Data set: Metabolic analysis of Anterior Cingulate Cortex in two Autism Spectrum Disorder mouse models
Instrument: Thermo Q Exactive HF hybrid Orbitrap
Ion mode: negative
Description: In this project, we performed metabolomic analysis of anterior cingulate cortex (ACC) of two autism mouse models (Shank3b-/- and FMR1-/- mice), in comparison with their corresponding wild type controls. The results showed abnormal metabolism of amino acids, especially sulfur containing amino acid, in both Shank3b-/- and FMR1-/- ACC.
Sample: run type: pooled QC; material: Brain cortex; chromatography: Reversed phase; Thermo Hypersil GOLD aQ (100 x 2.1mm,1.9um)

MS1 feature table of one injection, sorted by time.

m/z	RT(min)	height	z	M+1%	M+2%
239.0604	13.77	1.4e5	-	-	-
496.1117	13.77	1.3e5	-	-	-
342.2654	13.77	1.3e5	-	-	-
394.0196	13.77	1.1e5	-	-	-
180.8910	13.77	8.9e4	-	-	-
397.0791	13.77	9.7e5	1	24	-
115.9442	13.77	2.8e5	-	-	-
278.2495	13.77	2.0e5	-	-	-
251.9863	13.77	9.6e4	-	-	-
341.2514	13.77	8.3e4	-	-	-
293.2131	13.79	2.1e5	-	-	-
433.0673	13.79	1.5e5	-	-	-
285.2442	13.79	3.2e5	1	19	-
373.0456	13.79	1.6e5	-	-	-
381.1768	13.79	1.0e5	-	-	-
264.1975	13.79	8.5e4	-	-	-
255.1972	13.80	5.1e5	1	23	-
238.0379	13.81	2.2e5	-	-	-
311.2236	13.81	4.5e5	1	18	-
299.0272	13.81	1.8e5	-	-	-
381.0818	13.82	3.0e5	-	-	-
291.1973	13.82	1.0e5	-	-	-
381.3574	13.83	1.6e5	-	-	-
115.9170	13.83	1.6e5	-	-	-
358.2974	13.84	1.5e5	-	-	-
327.1646	13.84	1.3e5	-	-	-
307.1954	13.84	2.7e5	-	-	-
234.1506	13.84	2.0e5	-	-	-
313.1486	13.84	1.0e5	-	-	-
343.2287	13.85	7.4e5	1	24	-
130.0177	13.85	6.2e5	-	-	-
393.1789	13.86	1.9e5	-	-	-
115.9433	13.87	2.7e5	-	-	-
160.9729	13.87	1.2e5	-	-	-
382.3525	13.87	8.5e4	-	-	-
309.1750	13.87	1.4e5	-	-	-
315.2548	13.88	1.3e5	-	-	-
257.2128	13.89	7.5e5	1	14	-
123.0124	13.89	4.7e5	-	-	-
300.2632	13.90	2.9e5	-	-	-
345.2442	13.90	2.0e5	-	-	-
115.9163	13.90	1.4e5	-	-	-
381.1764	13.90	1.4e5	-	-	-
369.1379	13.90	9.7e4	-	-	-
397.2364	13.90	8.4e4	-	-	-
429.2767	13.91	2.1e5	1	33	-
287.2233	13.93	1.8e5	-	-	-
311.2599	13.93	1.7e5	-	-	-
412.3191	13.93	1.2e5	-	-	-
115.9170	13.93	1.1e5	-	-	-
323.2600	13.94	1.9e5	-	-	-
339.3273	13.94	1.3e5	-	-	-
306.9077	13.94	9.6e4	-	-	-
381.3514	13.95	3.7e5	1	26	-
237.1865	13.95	1.7e5	-	-	-
115.8987	13.96	2.9e5	-	-	-
301.2181	13.96	1.6e5	-	-	-
160.8996	13.96	1.0e5	-	-	-
445.2606	13.96	9.9e4	-	-	-
347.2600	13.98	4.5e5	1	25	-
471.3351	13.98	1.9e5	1	34	-
500.2351	13.99	8.9e5	1	27	-
293.2131	13.99	5.0e5	1	24	-
381.0841	14.01	3.5e5	-	-	-
115.9161	14.03	1.3e5	-	-	-
383.1936	14.04	3.6e5	-	-	-
391.1784	14.04	1.3e5	-	-	-
299.0272	14.04	9.4e4	-	-	-
323.1715	14.05	6.4e5	1	20	-
314.2340	14.05	2.6e5	-	-	-
299.2238	14.05	1.5e5	-	-	-
164.0397	14.05	1.0e5	-	-	-
438.0465	14.05	9.4e4	-	-	-
381.0731	14.06	3.5e5	-	-	-
115.9426	14.06	2.4e5	-	-	-
235.1708	14.06	1.1e5	-	-	-
382.3448	14.06	8.2e4	-	-	-
243.1971	14.07	7.5e5	1	17	-
333.2209	14.07	1.4e5	-	-	-
384.1956	14.07	9.6e4	-	-	-
301.1670	14.08	2.9e5	1	19	-
382.3516	14.08	1.1e5	-	-	-
341.2131	14.08	4.6e5	1	22	-
281.2128	14.08	2.8e5	-	-	-
148.0283	14.08	2.7e5	-	-	-
361.1883	14.08	2.1e5	-	-	-
341.2458	14.08	1.4e5	-	-	-
382.0839	14.08	1.0e5	-	-	-
251.2020	14.08	1.0e5	-	-	-
334.2060	14.08	8.3e4	-	-	-
343.2286	14.09	9.1e5	1	25	-
393.1726	14.09	3.2e5	1	22	-
115.9235	14.09	3.2e5	-	-	-
321.1752	14.09	2.2e5	-	-	-
397.1697	14.09	1.2e5	-	-	-
208.0465	14.09	1.2e5	-	-	-
403.2683	14.09	8.4e4	-	-	-
427.0890	14.10	1.2e5	-	-	-
442.0368	14.10	8.7e4	-	-	-
361.2052	14.10	8.7e4	-	-	-
279.1638	14.11	1.9e5	-	-	-
385.3160	14.11	1.6e5	-	-	-
381.3552	14.11	3.3e5	1	23	-
440.0415	14.11	1.2e5	-	-	-
382.2958	14.12	2.4e5	1	31	-
381.1764	14.12	1.2e5	-	-	-
430.3552	14.12	1.2e5	-	-	-
193.0350	14.12	8.3e4	-	-	-
257.2128	14.13	6.4e5	1	14	-
263.2022	14.13	3.1e5	1	18	-
322.2760	14.13	1.5e5	-	-	-
283.2285	14.14	4.5e5	1	18	-
324.2917	14.14	1.6e5	-	-	-
430.3184	14.14	1.0e5	-	-	-
384.3126	14.15	6.8e5	-	-	-
313.2391	14.15	3.6e5	1	27	-
115.8985	14.15	2.8e5	-	-	-
369.1379	14.15	1.7e5	-	-	-
341.1798	14.15	1.7e5	-	-	-
375.2361	14.15	1.5e5	-	-	-
327.1644	14.16	7.5e5	1	19	-
284.2238	14.16	2.4e5	-	-	-
315.2548	14.16	2.4e5	-	-	-
453.1268	14.17	1.1e6	1	26	-
375.0948	14.17	2.1e5	-	-	-
323.2604	14.17	1.7e5	-	-	-
115.9164	14.17	1.2e5	-	-	-
381.2513	14.18	2.0e5	-	-	-
129.0215	14.18	1.7e5	-	-	-
388.1491	14.18	9.5e4	-	-	-
149.0246	14.19	3.8e5	-	-	-
325.2753	14.19	1.8e5	-	-	-
381.0799	14.19	4.7e5	-	-	-
371.3173	14.19	1.5e5	-	-	-
410.2487	14.19	9.1e4	-	-	-
347.2602	14.20	2.4e5	-	-	-
305.1803	14.20	2.0e5	-	-	-
233.0827	14.20	8.2e4	-	-	-
299.2598	14.20	4.2e5	1	16	-
381.0725	14.20	3.5e5	-	-	-
115.9425	14.20	2.5e5	-	-	-
481.2589	14.20	1.1e5	-	-	-
421.2270	14.21	5.2e5	1	24	-
240.0589	14.21	4.2e5	-	-	-
345.2439	14.21	1.7e5	-	-	-
299.0272	14.21	1.0e5	-	-	-
165.0413	14.23	7.5e5	-	-	-
241.0571	14.23	3.3e5	-	-	-
224.0278	14.23	2.0e5	-	-	-
225.0258	14.23	1.6e5	-	-	-
373.0450	14.23	1.4e5	-	-	-
163.8408	14.23	1.3e5	-	-	-
115.9434	14.24	2.8e5	-	-	-
165.8378	14.24	1.4e5	-	-	-
497.1540	14.25	8.0e5	-	-	-
287.2233	14.25	5.7e5	1	17	-
321.2207	14.25	3.9e5	1	21	-
452.2785	14.25	1.2e5	-	-	-
340.2492	14.25	1.0e5	-	-	-
498.1538	14.25	4.5e5	1	43	-
115.9249	14.25	1.8e5	-	-	-
323.1983	14.25	9.2e4	-	-	-
381.3410	14.26	3.1e5	-	-	-
321.2109	14.27	4.1e5	1	20	-
360.2224	14.27	3.2e5	1	18	-
381.1603	14.28	1.6e5	-	-	-
382.0804	14.28	1.3e5	-	-	-
367.2860	14.28	1.2e5	-	-	-
382.2050	14.29	1.5e5	-	-	-
382.1928	14.29	1.0e5	-	-	-
319.1956	14.30	7.9e5	1	17	-
381.0854	14.30	3.8e5	-	-	-
419.1228	14.30	1.2e5	-	-	-
319.2287	14.31	2.6e5	1	24	-
299.2599	14.32	4.2e5	1	17	-
115.9236	14.32	2.8e5	-	-	-
331.2501	14.33	2.3e5	-	-	-
459.1385	14.33	8.8e4	-	-	-
283.2285	14.35	5.4e5	1	22	-
450.2637	14.35	5.3e5	1	17	-
115.8985	14.35	3.0e5	-	-	-
481.2587	14.35	2.8e5	1	31	-
343.1410	14.36	1.1e6	1	23	-
446.2423	14.36	1.1e5	-	-	-
325.2967	14.37	2.3e5	-	-	-
381.1683	14.37	1.3e5	-	-	-
375.2754	14.37	1.3e5	-	-	-
337.1859	14.37	3.2e5	1	26	-
395.1545	14.37	1.6e5	-	-	-
377.2329	14.37	1.4e5	-	-	-
436.1358	14.37	1.1e5	-	-	-
401.2536	14.37	1.0e5	-	-	-
421.2408	14.37	9.6e4	-	-	-
397.2359	14.39	2.3e5	-	-	-
488.2507	14.39	2.1e5	-	-	-
489.2472	14.39	1.9e5	-	-	-
371.0668	14.39	1.8e5	-	-	-
501.1475	14.39	9.2e4	-	-	-
395.3686	14.39	8.9e4	-	-	-
423.1157	14.39	4.5e5	1	20	-
407.1883	14.39	3.7e5	1	21	-
387.1479	14.39	3.2e5	-	-	-
441.1059	14.39	1.6e5	-	-	-
382.3503	14.39	1.3e5	-	-	-
327.2545	14.39	1.1e5	-	-	-
454.0567	14.39	9.3e4	-	-	-
299.0274	14.39	8.6e4	-	-	-
365.3432	14.40	3.1e5	1	29	-
327.2341	14.40	1.7e5	-	-	-
430.1585	14.40	1.3e5	-	-	-
345.2448	14.40	8.9e4	-	-	-
257.2130	14.41	1.5e5	-	-	-
382.0769	14.41	1.2e5	-	-	-
478.2951	14.41	1.0e5	-	-	-
381.0882	14.41	3.5e5	-	-	-
431.1547	14.41	2.3e5	-	-	-
391.1110	14.41	1.0e5	-	-	-
309.2055	14.43	5.6e5	1	17	-
381.3475	14.43	5.3e5	-	-	-
332.2305	14.43	3.1e5	-	-	-
445.2407	14.43	2.6e5	-	-	-
115.9174	14.43	2.4e5	-	-	-
327.1274	14.43	1.9e5	-	-	-
404.1624	14.43	1.5e5	-	-	-
403.1641	14.43	1.4e5	-	-	-
245.1948	14.43	1.3e5	-	-	-
228.4096	14.43	1.2e5	-	-	-
226.0041	14.43	1.1e5	-	-	-
333.2269	14.44	6.4e5	1	20	-
289.2199	14.44	6.4e5	1	13	-
305.2160	14.44	4.3e5	1	20	-
115.9257	14.44	3.7e5	-	-	-
288.2239	14.44	1.5e5	-	-	-
487.2541	14.44	1.5e5	-	-	-
418.2480	14.44	1.3e5	-	-	-
401.1438	14.44	1.2e5	-	-	-
186.1141	14.44	1.2e5	-	-	-
281.2109	14.44	8.4e4	-	-	-
299.2599	14.45	5.9e5	1	22	-
506.3500	14.45	2.9e5	-	-	-
186.9739	14.45	2.5e5	-	-	-
407.2422	14.45	2.4e5	-	-	-
315.2354	14.45	2.0e5	-	-	-
371.1543	14.45	1.5e5	-	-	-
385.2396	14.45	9.5e4	-	-	-
463.2528	14.45	9.0e4	-	-	-
303.2336	14.46	9.7e5	1	27	-
381.0745	14.46	5.2e5	-	-	-
444.2441	14.46	3.0e5	-	-	-
356.2813	14.46	3.0e5	-	-	-
154.9478	14.46	2.7e5	-	-	-
302.2926	14.46	1.1e5	-	-	-
313.2179	14.46	1.1e5	-	-	-
152.9963	14.46	7.3e5	-	-	-
445.1752	14.46	1.5e5	-	-	-
390.2663	14.46	1.0e5	-	-	-
381.1607	14.46	8.9e4	-	-	-
432.1562	14.46	8.4e4	-	-	-
460.1939	14.47	8.7e5	-	-	-
376.2366	14.47	8.8e4	-	-	-
115.9432	14.48	3.3e5	-	-	-
435.1337	14.48	3.2e5	-	-	-
461.1885	14.48	3.2e5	1	29	-
168.9635	14.48	3.1e5	-	-	-
102.5601	14.48	1.9e5	-	-	-
481.2360	14.48	1.5e5	-	-	-
419.2449	14.48	1.5e5	-	-	-
500.4834	14.48	1.3e5	-	-	-
383.2427	14.48	1.1e5	-	-	-
367.2181	14.48	9.9e4	-	-	-
102.5622	14.48	8.2e4	-	-	-
345.2113	14.49	7.1e5	1	26	-
386.2379	14.49	6.6e5	1	23	-
125.0704	14.49	1.8e5	-	-	-
445.1360	14.49	1.1e5	-	-	-
359.2213	14.49	8.4e4	-	-	-
381.0866	14.51	5.0e5	-	-	-
321.2438	14.51	1.7e5	-	-	-
384.2542	14.51	1.4e5	-	-	-
428.2032	14.51	1.1e5	-	-	-
412.3444	14.52	6.3e5	1	28	-
354.2444	14.52	2.6e5	-	-	-
382.1928	14.52	1.6e5	-	-	-
352.3230	14.52	1.4e5	-	-	-
252.2341	14.52	9.8e4	-	-	-
265.2178	14.53	9.9e5	1	19	-
476.2797	14.53	6.2e5	1	29	-
381.0715	14.53	4.1e5	-	-	-
285.2442	14.53	2.7e5	1	31	-
449.3283	14.53	2.7e5	-	-	-
410.3289	14.53	1.1e5	-	-	-
361.2600	14.53	2.9e5	-	-	-
457.2360	14.53	1.2e5	-	-	-
381.2673	14.53	1.2e5	-	-	-
360.2553	14.55	6.5e5	-	-	-
382.2042	14.55	4.7e5	-	-	-
409.2456	14.55	3.7e5	-	-	-
382.1869	14.55	1.6e5	-	-	-
382.0869	14.55	1.6e5	-	-	-
179.0001	14.55	1.5e5	-	-	-
395.0941	14.55	9.0e4	-	-	-
163.0049	14.55	8.5e4	-	-	-
206.9814	14.55	8.4e4	-	-	-
269.2129	14.56	3.9e5	1	17	-
507.2741	14.56	2.0e5	-	-	-
475.2051	14.56	1.1e5	-	-	-
412.2869	14.56	8.5e4	-	-	-
450.2632	14.57	4.9e5	-	-	-
325.2180	14.57	3.1e5	-	-	-
474.2087	14.57	2.8e5	-	-	-
382.3489	14.57	1.8e5	-	-	-
395.1994	14.57	1.1e5	-	-	-
420.2440	14.57	9.0e4	-	-	-
383.2920	14.57	2.9e5	-	-	-
403.1960	14.57	2.1e5	-	-	-
431.3175	14.57	1.5e5	-	-	-
374.2398	14.57	1.2e5	-	-	-
165.8378	14.57	1.1e5	-	-	-
323.2600	14.59	9.5e4	-	-	-
158.0490	14.59	8.4e4	-	-	-
373.0458	14.59	8.2e4	-	-	-
335.2208	14.59	8.7e5	1	24	-
358.2459	14.59	6.8e5	-	-	-
388.2867	14.59	5.6e5	1	33	-
430.2975	14.59	3.8e5	1	29	-
353.1435	14.59	3.6e5	-	-	-
115.8986	14.59	3.5e5	-	-	-
319.2285	14.59	2.8e5	1	31	-
429.1801	14.59	2.5e5	-	-	-
311.2052	14.59	2.3e5	-	-	-
251.8076	14.59	2.3e5	-	-	-
181.0351	14.59	2.1e5	-	-	-
314.2389	14.59	1.9e5	-	-	-
430.1786	14.59	1.8e5	-	-	-
207.0314	14.59	1.3e5	-	-	-
363.2222	14.59	1.2e5	-	-	-
351.2915	14.59	1.1e5	-	-	-
431.1762	14.59	8.8e4	-	-	-
105.0176	14.59	8.5e4	-	-	-
223.0288	14.60	9.4e5	-	-	-
473.2076	14.60	9.0e5	-	-	-
313.0793	14.60	8.0e5	1	18	19
315.2352	14.60	7.7e5	1	22	16
240.0594	14.60	2.9e5	-	-	-
254.4430	14.60	2.8e5	-	-	-
252.0011	14.60	2.8e5	-	-	-
349.2063	14.60	2.3e5	-	-	-
241.0575	14.60	2.2e5	-	-	-
215.0053	14.60	2.2e5	-	-	-
165.0414	14.60	2.1e5	-	-	-
341.2514	14.60	1.6e5	-	-	-
373.2586	14.60	1.4e5	-	-	-
353.3071	14.60	1.1e5	-	-	-
285.2712	14.60	8.4e4	-	-	-
381.2513	14.61	3.3e5	-	-	-
291.2339	14.61	3.1e5	-	-	-
381.1686	14.61	2.1e5	-	-	-
115.9162	14.61	1.8e5	-	-	-
192.0195	14.61	1.5e5	-	-	-
224.0287	14.61	1.3e5	-	-	-
397.1698	14.61	1.0e5	-	-	-
468.2302	14.61	8.9e4	-	-	-
391.1963	14.61	8.5e4	-	-	-
406.2974	14.63	4.0e5	1	30	-
115.9434	14.63	3.6e5	-	-	-
134.9932	14.63	2.7e5	-	-	-
115.9259	14.63	1.7e5	-	-	-
223.0071	14.63	1.4e5	-	-	-
464.1295	14.63	1.4e5	-	-	-
254.6345	14.63	1.2e5	-	-	-
225.0259	14.63	1.2e5	-	-	-
403.2682	14.63	1.1e5	-	-	-
429.1982	14.63	1.0e5	-	-	-
207.9792	14.63	1.0e5	-	-	-
347.2436	14.63	1.0e6	1	21	-
115.9238	14.63	3.7e5	-	-	-
451.2543	14.63	2.5e5	-	-	-
404.2157	14.63	2.5e5	-	-	-
382.3513	14.63	2.2e5	-	-	-
287.2227	14.63	1.8e5	-	-	-
433.2378	14.63	1.7e5	-	-	-
309.2442	14.63	1.3e5	-	-	-
166.0230	14.63	1.1e5	-	-	-
484.2770	14.63	1.0e5	-	-	-
241.2856	14.63	9.9e4	-	-	-
393.2314	14.64	1.1e6	1	22	-
427.2020	14.64	8.6e5	-	-	-
301.2182	14.64	7.4e5	1	28	-
382.2965	14.64	4.1e5	-	-	-
167.0193	14.64	3.9e5	-	-	-
418.2317	14.64	3.5e5	-	-	-
193.0156	14.64	2.4e5	-	-	-
115.9163	14.64	1.8e5	-	-	-
149.0089	14.64	1.7e5	-	-	-
453.1983	14.64	1.3e5	-	-	-
163.8408	14.64	1.3e5	-	-	-
120.9774	14.64	9.7e4	-	-	-
462.2550	14.64	9.5e4	-	-	-
257.1765	14.64	8.5e4	-	-	-
112.0520	14.64	8.5e4	-	-	-
